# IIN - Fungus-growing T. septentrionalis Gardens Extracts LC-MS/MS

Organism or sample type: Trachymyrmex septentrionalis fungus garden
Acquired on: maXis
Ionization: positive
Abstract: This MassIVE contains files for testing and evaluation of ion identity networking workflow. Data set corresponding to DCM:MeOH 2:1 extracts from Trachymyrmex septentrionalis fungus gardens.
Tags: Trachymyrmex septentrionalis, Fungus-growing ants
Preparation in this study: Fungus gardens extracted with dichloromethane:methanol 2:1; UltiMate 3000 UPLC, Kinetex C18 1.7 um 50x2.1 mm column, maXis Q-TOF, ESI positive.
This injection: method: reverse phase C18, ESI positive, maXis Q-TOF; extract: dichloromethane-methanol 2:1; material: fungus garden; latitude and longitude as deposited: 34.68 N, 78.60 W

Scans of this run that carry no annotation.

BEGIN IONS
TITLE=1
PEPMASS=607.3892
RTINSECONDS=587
97.104 121
123.118 139
240.180 108
297.296 126
327.031 105
397.147 316
467.236 660
468.238 184
526.918 149
530.451 105
537.313 999
538.323 136
605.440 110
607.396 176
END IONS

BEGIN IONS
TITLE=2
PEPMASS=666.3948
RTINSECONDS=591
111.048 261
129.055 272
130.060 277
163.037 345
171.066 999
231.081 229
245.116 309
471.816 367
489.174 524
491.170 249
493.177 315
517.201 299
585.362 293
586.346 226
END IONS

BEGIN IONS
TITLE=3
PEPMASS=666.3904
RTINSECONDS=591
111.043 485
163.032 373
171.067 999
245.114 866
371.123 522
402.083 316
471.166 332
471.318 712
471.818 334
489.176 377
491.162 442
491.195 363
492.163 359
517.210 420
END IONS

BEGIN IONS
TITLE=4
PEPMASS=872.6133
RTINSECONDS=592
168.002 47
177.125 47
181.108 47
316.162 65
362.166 93
533.252 146
592.166 50
592.263 200
593.274 443
594.270 171
812.599 57
813.603 58
870.607 126
872.614 999
END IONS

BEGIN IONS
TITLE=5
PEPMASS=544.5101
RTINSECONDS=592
104.093 144
121.097 135
122.103 157
135.121 174
149.134 227
236.238 137
284.298 999
285.299 510
306.275 339
307.281 149
474.463 474
475.469 301
476.469 142
486.503 154
END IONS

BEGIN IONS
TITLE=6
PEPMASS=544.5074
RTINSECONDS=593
123.103 212
130.124 216
167.992 236
236.243 582
269.038 220
281.229 177
284.297 999
285.288 384
306.283 524
474.432 166
474.470 888
475.469 545
526.492 169
544.513 245
END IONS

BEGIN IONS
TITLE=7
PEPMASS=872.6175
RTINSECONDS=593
306.188 81
323.113 93
362.158 92
364.164 94
533.251 463
534.256 173
592.275 324
593.277 898
594.287 266
595.285 135
760.507 92
818.847 69
870.589 199
872.620 999
END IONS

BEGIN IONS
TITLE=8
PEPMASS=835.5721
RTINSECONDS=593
158.125 288
167.995 999
203.186 373
215.168 501
216.179 350
235.168 474
469.289 462
560.810 381
647.443 334
674.386 315
717.478 295
833.513 342
833.589 280
833.643 435
END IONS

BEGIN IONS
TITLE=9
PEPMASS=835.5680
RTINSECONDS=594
152.077 67
157.125 119
165.114 91
215.163 59
225.170 64
234.154 76
273.205 64
496.246 63
656.423 60
831.691 64
833.127 59
833.567 60
833.629 58
835.573 999
END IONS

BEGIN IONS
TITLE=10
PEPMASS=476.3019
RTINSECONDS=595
109.014 58
110.076 64
139.116 76
145.098 50
167.969 109
167.994 999
169.007 120
224.109 58
305.276 47
350.162 49
457.321 74
473.264 59
473.315 52
476.301 195
END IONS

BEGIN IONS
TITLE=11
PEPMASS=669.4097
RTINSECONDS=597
135.043 173
171.065 259
221.040 161
353.089 479
439.207 527
453.220 193
471.172 164
472.311 179
479.236 571
543.258 250
565.340 476
591.357 475
592.375 291
669.401 999
END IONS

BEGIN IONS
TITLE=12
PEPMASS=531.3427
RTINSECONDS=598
130.072 54
136.021 63
167.964 42
167.994 436
170.992 41
404.243 480
405.243 179
406.261 86
406.409 50
432.236 999
433.244 324
434.233 67
434.336 40
449.337 44
END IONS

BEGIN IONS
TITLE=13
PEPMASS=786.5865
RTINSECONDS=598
163.159 42
184.085 41
185.076 58
333.182 42
413.314 42
475.791 39
562.335 87
580.374 42
674.471 117
674.535 39
675.442 55
699.370 40
784.569 129
786.589 999
END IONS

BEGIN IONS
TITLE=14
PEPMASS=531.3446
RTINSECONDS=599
131.087 206
167.993 500
213.163 137
255.960 130
285.268 145
364.362 168
372.279 142
404.250 608
405.247 137
431.255 190
432.239 999
434.244 347
447.373 134
513.358 121
END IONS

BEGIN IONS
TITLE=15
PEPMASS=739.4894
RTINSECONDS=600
123.122 105
207.158 72
216.069 88
287.233 95
391.255 192
410.277 70
411.287 73
606.476 77
628.710 83
683.413 117
708.509 87
735.524 70
737.468 158
739.490 999
END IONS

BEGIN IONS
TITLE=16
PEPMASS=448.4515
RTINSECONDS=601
107.083 155
139.113 161
151.133 142
167.993 264
185.015 181
194.153 135
196.178 139
200.203 150
212.994 170
235.246 185
265.250 188
268.256 140
296.317 151
448.458 999
END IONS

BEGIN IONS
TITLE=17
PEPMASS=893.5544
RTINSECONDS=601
436.235 38
539.243 999
540.248 394
541.258 72
542.219 55
583.239 94
615.254 260
616.262 79
880.489 33
890.054 33
890.595 47
891.561 37
891.624 43
893.564 221
END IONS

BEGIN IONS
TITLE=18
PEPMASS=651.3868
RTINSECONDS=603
111.045 539
112.049 180
143.070 195
171.064 999
175.096 171
198.002 176
231.085 422
288.085 162
289.079 157
369.313 229
449.287 225
449.802 452
648.110 288
648.442 519
END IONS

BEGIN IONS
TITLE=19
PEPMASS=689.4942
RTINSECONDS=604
183.806 64
191.142 60
265.270 67
327.077 67
465.242 143
466.271 65
540.355 98
566.147 64
577.375 349
578.375 88
580.384 60
617.389 68
673.613 71
689.488 999
END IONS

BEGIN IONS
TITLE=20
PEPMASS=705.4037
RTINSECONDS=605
176.085 89
215.051 78
219.177 117
228.209 69
261.186 71
275.022 70
400.213 101
425.304 79
507.167 86
619.289 74
639.372 70
642.449 70
643.942 73
705.402 999
END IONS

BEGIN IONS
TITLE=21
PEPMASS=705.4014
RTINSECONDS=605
171.071 95
177.132 124
217.122 81
272.119 148
305.178 71
305.224 95
501.311 74
502.263 89
553.253 71
564.491 83
649.410 71
695.518 105
703.518 74
705.409 999
END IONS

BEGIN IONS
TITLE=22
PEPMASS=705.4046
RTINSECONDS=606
133.109 93
151.154 77
169.058 63
171.057 101
191.145 66
215.046 122
245.110 90
267.164 67
276.090 66
310.085 110
329.123 62
372.180 64
608.455 66
705.398 999
END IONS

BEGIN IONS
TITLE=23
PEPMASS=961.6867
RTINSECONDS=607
353.236 433
353.295 363
361.103 363
539.237 782
541.236 573
563.364 377
564.394 643
573.310 447
785.567 447
857.612 426
925.632 433
959.619 999
959.707 531
960.148 901
END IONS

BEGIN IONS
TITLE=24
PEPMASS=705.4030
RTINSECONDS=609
190.128 43
217.124 35
286.149 66
304.149 45
308.319 32
322.168 86
350.177 34
434.269 46
462.276 57
574.415 35
592.392 34
703.324 35
703.507 35
705.398 999
END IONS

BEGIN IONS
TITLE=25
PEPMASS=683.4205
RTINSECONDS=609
102.039 243
105.071 383
260.329 201
327.083 662
353.096 700
354.104 249
431.136 275
453.222 999
479.233 453
480.254 211
557.264 425
579.351 527
581.347 265
606.406 267
END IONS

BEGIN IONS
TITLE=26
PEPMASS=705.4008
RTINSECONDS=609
190.128 35
215.053 37
286.125 32
287.148 42
304.158 85
322.164 106
323.171 55
350.160 50
434.292 46
462.288 67
463.286 41
603.501 29
703.510 54
705.401 999
END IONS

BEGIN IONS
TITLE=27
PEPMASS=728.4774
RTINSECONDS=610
195.073 125
327.070 109
384.327 105
453.219 128
454.225 83
479.233 126
557.285 221
558.286 218
579.360 286
605.373 277
606.376 107
683.324 90
683.416 999
684.430 339
END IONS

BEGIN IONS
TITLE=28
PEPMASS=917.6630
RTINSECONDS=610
234.156 84
307.264 86
485.335 53
549.302 45
551.263 220
552.260 66
552.289 74
639.276 188
640.303 62
659.897 50
830.550 102
882.037 55
915.675 76
917.661 999
END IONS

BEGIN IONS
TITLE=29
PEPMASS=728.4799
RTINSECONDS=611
327.079 161
354.091 69
431.148 85
453.211 143
479.233 291
480.235 115
557.282 232
579.367 342
580.366 134
605.377 347
606.385 166
683.427 999
684.421 536
685.442 136
END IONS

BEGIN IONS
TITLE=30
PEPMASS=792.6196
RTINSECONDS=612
117.961 64
150.021 59
202.169 70
263.064 108
295.205 82
337.185 60
396.347 60
445.353 79
489.925 60
710.437 61
785.955 85
789.124 61
789.572 116
792.623 999
END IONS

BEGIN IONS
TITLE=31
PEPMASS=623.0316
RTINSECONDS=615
168.001 72
331.951 107
353.957 73
373.968 112
393.971 262
413.978 157
415.973 89
455.987 74
475.998 143
477.993 295
478.992 83
540.007 999
558.017 442
623.035 716
END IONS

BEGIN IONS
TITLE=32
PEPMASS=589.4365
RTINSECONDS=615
141.994 201
173.128 170
181.042 191
193.123 158
309.122 160
408.256 154
420.409 172
438.377 156
449.286 696
450.280 451
500.403 220
587.437 191
587.545 309
589.439 999
END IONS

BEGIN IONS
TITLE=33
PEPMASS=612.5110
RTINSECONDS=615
136.090 89
175.019 189
175.042 95
192.153 88
231.079 999
233.084 86
250.092 102
287.112 133
287.143 202
313.167 86
318.160 96
390.209 110
396.287 127
591.463 95
END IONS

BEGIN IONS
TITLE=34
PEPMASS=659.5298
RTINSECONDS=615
175.116 161
266.091 162
281.198 260
377.273 263
377.289 273
392.303 262
475.183 230
485.823 268
486.825 142
491.181 215
654.479 142
657.397 683
657.506 320
659.533 999
END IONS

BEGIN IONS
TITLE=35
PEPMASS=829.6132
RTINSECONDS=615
147.124 23
167.987 27
199.153 24
234.101 20
238.072 22
507.356 24
507.434 19
574.472 18
595.305 26
610.429 22
698.509 20
750.041 18
806.835 18
829.615 999
END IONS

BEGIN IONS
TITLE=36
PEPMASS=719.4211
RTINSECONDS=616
101.073 70
168.069 75
184.895 65
212.143 70
275.197 88
276.191 78
289.226 80
418.266 62
551.322 95
716.820 131
717.112 98
717.193 68
717.250 77
719.420 999
END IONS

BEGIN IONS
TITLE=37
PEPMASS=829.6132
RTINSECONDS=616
191.138 25
237.069 28
255.022 20
271.008 20
273.198 22
507.330 22
704.525 25
731.478 21
742.309 20
803.673 24
827.373 23
827.507 28
827.581 21
829.620 999
END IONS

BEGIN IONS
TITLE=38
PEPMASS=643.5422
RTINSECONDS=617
95.088 114
124.084 250
125.081 116
127.089 135
196.003 111
274.075 143
289.068 140
344.186 116
372.054 107
445.149 122
497.263 110
641.462 178
641.557 152
643.544 999
END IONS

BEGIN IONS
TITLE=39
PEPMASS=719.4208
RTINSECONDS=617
196.121 44
233.104 35
389.213 38
495.267 55
551.319 116
607.387 59
607.410 59
633.308 34
655.386 34
663.440 44
716.475 109
717.430 35
717.617 38
719.421 999
END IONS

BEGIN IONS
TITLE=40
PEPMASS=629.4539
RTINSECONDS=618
110.073 34
111.043 40
147.118 39
218.115 40
320.345 37
325.210 60
369.017 40
371.270 47
449.285 36
561.286 38
589.458 84
590.444 48
626.834 50
629.455 999
END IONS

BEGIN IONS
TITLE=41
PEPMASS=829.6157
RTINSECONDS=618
120.079 85
125.091 93
164.123 114
165.106 85
221.086 72
308.269 61
407.205 94
476.190 82
477.310 92
478.326 75
671.355 95
685.453 76
828.028 67
829.616 999
END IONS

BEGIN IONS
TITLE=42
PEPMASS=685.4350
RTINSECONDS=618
685.432 999
685.548 9
685.596 8
END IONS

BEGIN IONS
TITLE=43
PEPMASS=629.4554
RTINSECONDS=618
109.077 42
325.217 24
351.079 25
359.033 34
389.213 26
395.185 21
415.969 21
424.320 24
449.255 22
449.289 31
565.241 28
589.422 47
590.463 26
629.452 999
END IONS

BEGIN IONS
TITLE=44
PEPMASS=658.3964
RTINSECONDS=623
111.042 490
120.081 156
129.057 440
171.038 197
171.066 999
233.189 221
297.131 186
342.222 177
463.314 268
463.817 190
464.299 259
465.309 161
603.735 159
610.445 176
END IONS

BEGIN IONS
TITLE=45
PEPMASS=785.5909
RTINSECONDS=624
124.090 92
126.001 36
184.074 98
195.010 100
219.033 46
307.256 41
421.132 37
453.295 37
551.327 42
643.753 67
719.398 38
719.430 54
783.583 41
785.583 999
END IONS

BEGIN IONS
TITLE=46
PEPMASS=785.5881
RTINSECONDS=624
181.086 447
195.003 999
271.121 298
286.157 295
327.142 362
355.132 369
358.071 272
419.318 287
504.432 280
644.089 380
664.419 276
667.774 291
783.540 276
783.871 298
END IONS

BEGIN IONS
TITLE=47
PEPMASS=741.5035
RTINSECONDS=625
133.083 78
174.081 77
249.125 73
353.083 85
453.229 71
493.234 71
502.245 68
594.375 68
608.398 73
619.385 69
697.435 217
698.444 81
739.429 86
741.514 999
END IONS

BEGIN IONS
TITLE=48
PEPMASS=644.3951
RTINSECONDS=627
111.067 732
143.083 770
180.019 686
211.080 648
288.087 694
332.243 717
394.286 907
463.817 953
470.348 754
479.124 663
559.513 999
641.468 861
641.901 839
642.462 762
END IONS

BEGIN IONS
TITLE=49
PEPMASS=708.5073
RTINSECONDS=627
136.112 162
167.995 220
439.198 215
439.223 186
495.267 693
496.265 541
551.177 159
551.333 999
552.336 563
553.342 189
607.391 573
608.383 193
663.444 292
705.478 165
END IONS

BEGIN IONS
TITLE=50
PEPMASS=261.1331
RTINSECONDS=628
130.077 772
133.966 636
135.966 445
148.086 999
171.001 790
173.999 463
204.103 654
204.858 608
205.135 418
235.898 744
235.979 336
259.116 663
259.203 854
END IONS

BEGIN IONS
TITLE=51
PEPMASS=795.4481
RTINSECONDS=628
164.038 40
195.013 35
217.155 30
458.307 38
560.520 36
601.275 40
668.149 35
705.340 36
791.520 43
791.710 36
792.615 46
793.465 53
793.578 35
795.445 999
END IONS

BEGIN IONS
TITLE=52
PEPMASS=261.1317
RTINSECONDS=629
147.986 71
163.141 96
175.080 115
184.095 88
211.019 68
214.887 109
215.890 101
220.876 87
261.130 999
END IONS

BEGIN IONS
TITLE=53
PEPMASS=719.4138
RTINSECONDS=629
107.086 71
195.013 75
199.088 97
337.173 79
431.345 69
437.190 107
439.205 95
461.196 187
477.203 71
596.902 80
619.296 77
716.492 80
717.439 140
719.415 999
END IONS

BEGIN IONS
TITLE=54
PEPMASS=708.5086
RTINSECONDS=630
145.099 148
495.269 796
551.325 999
552.340 139
607.384 262
607.430 142
608.399 153
640.436 174
644.394 145
649.418 154
663.441 449
664.460 220
671.423 187
687.146 142
END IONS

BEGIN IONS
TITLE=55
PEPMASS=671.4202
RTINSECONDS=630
155.026 83
190.903 77
236.240 91
241.072 82
338.955 90
401.200 100
416.044 80
507.353 83
581.302 101
603.479 82
629.440 99
631.014 103
668.444 84
671.413 999
END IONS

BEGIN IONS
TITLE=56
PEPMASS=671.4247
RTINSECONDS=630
151.084 62
332.179 64
386.303 76
414.290 91
456.244 74
502.296 94
504.303 73
638.774 64
648.821 121
667.788 138
668.457 156
668.800 76
669.417 91
671.423 999
END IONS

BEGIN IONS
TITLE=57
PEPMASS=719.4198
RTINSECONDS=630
135.113 75
172.977 88
213.006 86
308.340 75
385.217 79
438.204 102
516.969 78
537.432 82
624.992 83
716.142 85
717.286 98
717.437 266
717.579 260
719.424 999
END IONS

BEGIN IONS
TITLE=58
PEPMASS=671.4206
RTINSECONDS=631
393.332 82
428.038 57
433.271 73
507.458 73
545.484 65
574.468 69
575.514 55
604.576 62
613.453 55
629.421 62
667.779 82
668.569 71
669.430 90
671.425 999
END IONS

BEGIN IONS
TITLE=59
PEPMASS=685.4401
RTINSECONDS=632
115.968 432
139.091 999
139.111 555
251.187 409
281.135 642
314.067 432
429.297 415
467.297 479
488.341 415
563.507 450
585.467 403
646.166 456
682.546 397
683.189 573
END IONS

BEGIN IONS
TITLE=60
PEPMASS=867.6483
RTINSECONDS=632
171.122 117
301.067 92
304.987 84
328.071 125
460.246 81
479.302 93
533.249 215
533.299 100
592.265 225
593.270 999
594.274 93
760.383 111
865.614 83
867.650 812
END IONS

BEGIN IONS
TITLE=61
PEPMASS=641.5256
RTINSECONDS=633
197.976 50
255.238 58
316.051 47
337.155 56
383.324 63
384.396 40
436.984 55
440.210 73
474.227 46
479.314 57
488.162 74
514.216 48
639.430 198
641.530 999
END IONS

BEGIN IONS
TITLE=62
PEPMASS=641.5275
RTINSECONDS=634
232.117 59
310.213 61
315.196 66
383.334 62
441.216 62
463.200 63
469.229 65
575.359 66
603.452 67
626.947 73
638.738 62
639.435 380
639.618 64
641.525 999
END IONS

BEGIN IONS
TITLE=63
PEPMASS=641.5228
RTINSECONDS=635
119.956 68
135.967 94
150.135 54
260.193 74
282.973 64
296.219 77
316.105 73
358.332 65
406.094 60
477.442 48
603.451 73
639.470 108
639.556 51
641.522 999
END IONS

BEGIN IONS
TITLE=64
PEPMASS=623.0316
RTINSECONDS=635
186.979 126
269.937 100
331.944 122
351.962 157
393.973 280
414.974 103
415.972 294
456.013 134
475.996 197
477.986 328
540.002 999
541.006 249
557.996 254
623.030 695
END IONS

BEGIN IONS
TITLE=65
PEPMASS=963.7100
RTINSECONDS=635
307.263 17
309.278 36
387.046 20
463.173 27
562.332 18
615.254 31
696.356 17
795.327 22
865.276 20
874.564 18
960.144 17
961.138 22
962.124 27
963.706 999
END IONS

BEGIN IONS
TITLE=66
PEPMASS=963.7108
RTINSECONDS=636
145.105 65
309.264 48
355.308 49
493.067 65
518.138 42
540.234 44
606.338 49
677.379 46
815.555 50
893.586 52
895.583 71
930.627 48
961.626 62
963.718 999
END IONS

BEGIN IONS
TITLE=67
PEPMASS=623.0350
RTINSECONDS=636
212.910 107
331.950 257
353.949 138
393.988 177
415.968 158
455.992 216
457.988 105
476.007 124
477.991 265
540.007 852
558.017 255
620.408 114
621.372 131
623.029 999
END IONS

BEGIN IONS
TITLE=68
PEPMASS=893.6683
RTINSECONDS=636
152.157 46
539.181 101
539.242 941
540.246 287
541.234 120
572.342 49
584.247 48
614.260 81
615.260 579
616.273 142
889.642 46
891.552 56
891.624 55
893.658 999
END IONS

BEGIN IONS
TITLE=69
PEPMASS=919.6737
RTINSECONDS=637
157.123 41
261.192 44
294.108 46
309.115 48
311.111 54
335.911 44
448.194 53
481.361 48
553.413 88
616.372 48
619.291 44
917.623 95
917.718 50
919.685 999
END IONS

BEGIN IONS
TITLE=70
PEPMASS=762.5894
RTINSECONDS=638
101.074 224
134.102 185
180.110 181
392.282 183
393.267 183
494.375 185
606.466 195
650.334 179
650.478 421
651.454 206
653.560 189
662.901 187
690.630 240
762.591 999
END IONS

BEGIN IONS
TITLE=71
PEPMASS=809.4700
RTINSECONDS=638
227.197 60
315.136 37
328.085 41
489.775 43
510.346 38
549.533 43
662.050 34
674.607 30
724.377 35
741.535 45
806.508 38
806.660 32
807.466 36
809.464 999
END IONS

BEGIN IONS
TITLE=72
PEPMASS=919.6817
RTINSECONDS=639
215.148 10
247.122 10
283.139 10
293.107 12
295.176 11
329.035 10
423.205 11
439.365 10
552.271 12
639.273 18
640.285 15
903.554 11
917.586 34
919.682 999
END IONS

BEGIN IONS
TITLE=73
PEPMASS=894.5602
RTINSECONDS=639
111.050 39
309.272 37
310.142 34
455.302 38
538.236 33
539.243 999
540.247 268
541.249 61
614.251 43
615.261 376
616.254 145
687.551 36
892.243 37
894.563 301
END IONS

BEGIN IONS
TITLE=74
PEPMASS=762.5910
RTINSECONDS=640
211.093 98
224.130 105
253.009 95
280.155 91
335.250 94
476.498 105
492.342 214
494.343 217
588.002 99
606.475 150
650.416 143
650.461 136
759.555 100
762.587 999
END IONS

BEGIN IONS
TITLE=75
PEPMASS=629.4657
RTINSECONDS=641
257.097 102
266.186 102
275.071 103
280.212 104
293.091 237
334.103 96
349.149 268
434.258 195
479.257 103
487.370 137
489.315 219
490.322 202
561.314 100
629.469 999
END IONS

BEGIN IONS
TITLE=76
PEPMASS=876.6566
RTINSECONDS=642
533.260 46
534.259 87
536.278 36
592.273 59
593.276 447
594.286 702
595.286 253
596.283 58
872.582 110
873.588 99
874.073 29
874.549 37
874.616 45
876.666 999
END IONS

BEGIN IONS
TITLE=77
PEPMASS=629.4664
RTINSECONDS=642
105.035 97
293.086 158
349.149 284
351.295 121
411.019 141
433.248 121
446.654 89
489.310 538
489.454 82
491.315 133
573.374 112
627.404 210
627.579 83
629.466 999
END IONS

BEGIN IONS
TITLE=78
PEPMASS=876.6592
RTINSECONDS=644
141.985 27
533.271 43
534.268 68
535.257 57
592.275 78
593.272 278
594.282 380
595.286 196
809.476 49
810.462 39
872.583 68
873.590 83
874.583 54
876.659 999
END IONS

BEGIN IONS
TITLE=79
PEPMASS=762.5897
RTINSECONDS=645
144.044 75
146.982 89
372.247 115
408.220 88
492.333 105
538.313 78
604.476 103
606.458 133
607.469 111
619.419 84
650.466 318
651.464 155
759.592 98
762.591 999
END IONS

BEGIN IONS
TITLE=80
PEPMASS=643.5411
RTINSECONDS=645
113.011 46
120.969 55
232.085 46
320.945 48
329.251 52
347.161 44
456.376 44
462.400 46
463.310 51
640.400 65
641.448 66
641.500 46
641.707 61
643.543 999
END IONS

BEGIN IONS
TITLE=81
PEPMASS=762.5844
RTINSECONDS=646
101.059 136
152.074 103
195.000 124
362.203 139
418.266 104
426.213 89
474.318 115
475.336 98
538.335 299
605.456 116
606.482 148
608.468 101
650.473 226
762.587 999
END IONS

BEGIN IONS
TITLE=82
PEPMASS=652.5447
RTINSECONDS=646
115.040 124
115.965 106
163.032 107
215.046 500
216.056 133
271.107 999
351.294 164
363.104 97
411.263 165
446.439 92
551.021 106
594.906 109
631.529 116
649.307 164
END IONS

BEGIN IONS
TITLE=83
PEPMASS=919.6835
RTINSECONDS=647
133.982 189
503.265 267
579.269 424
581.276 274
607.237 165
608.251 204
639.151 243
639.275 434
640.263 219
640.305 306
885.546 326
886.589 167
917.576 999
919.686 994
END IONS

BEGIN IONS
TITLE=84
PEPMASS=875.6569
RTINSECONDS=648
533.255 58
534.249 19
592.269 69
593.272 349
593.727 17
594.281 237
595.272 66
809.468 80
871.557 57
872.564 75
873.582 60
873.651 48
873.715 19
875.654 999
END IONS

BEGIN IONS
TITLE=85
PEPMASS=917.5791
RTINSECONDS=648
112.117 254
477.327 246
503.239 243
520.182 241
521.278 238
579.302 358
580.246 365
607.249 576
608.252 297
639.286 999
800.564 345
858.592 241
885.557 555
886.581 350
END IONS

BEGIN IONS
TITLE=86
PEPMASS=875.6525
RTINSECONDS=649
592.267 115
593.268 406
594.275 215
595.284 88
809.434 27
809.487 58
810.463 41
810.498 38
871.570 77
872.589 97
873.583 33
873.623 75
873.664 72
875.659 999
END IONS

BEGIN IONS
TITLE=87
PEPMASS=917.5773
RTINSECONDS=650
552.279 247
565.221 249
579.257 734
580.251 611
607.252 586
639.265 738
639.300 999
640.259 639
640.291 455
832.521 228
857.565 253
858.565 313
885.536 819
886.552 544
END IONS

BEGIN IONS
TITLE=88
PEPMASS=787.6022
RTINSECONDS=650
119.047 56
189.004 59
255.078 56
315.281 67
453.213 94
577.491 68
602.554 57
739.430 64
784.103 59
784.510 65
785.500 88
785.579 101
785.694 74
787.604 999
END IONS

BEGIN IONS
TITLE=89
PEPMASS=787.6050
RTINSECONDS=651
105.073 18
107.088 21
150.023 17
167.993 18
177.162 27
206.066 20
457.174 16
477.347 16
531.349 26
557.292 27
785.562 25
785.617 18
785.992 18
787.606 999
END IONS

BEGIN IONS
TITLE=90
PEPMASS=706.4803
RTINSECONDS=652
128.064 122
207.123 160
377.315 102
505.330 98
605.459 103
607.390 127
635.523 167
636.530 184
637.520 97
663.463 283
664.454 254
703.990 123
704.515 97
706.483 999
END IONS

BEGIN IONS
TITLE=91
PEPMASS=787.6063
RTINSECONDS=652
155.108 9
156.075 9
195.002 11
227.032 9
229.927 11
325.719 10
351.172 11
359.306 9
683.421 12
706.813 13
777.483 10
784.107 10
786.018 13
787.603 999
END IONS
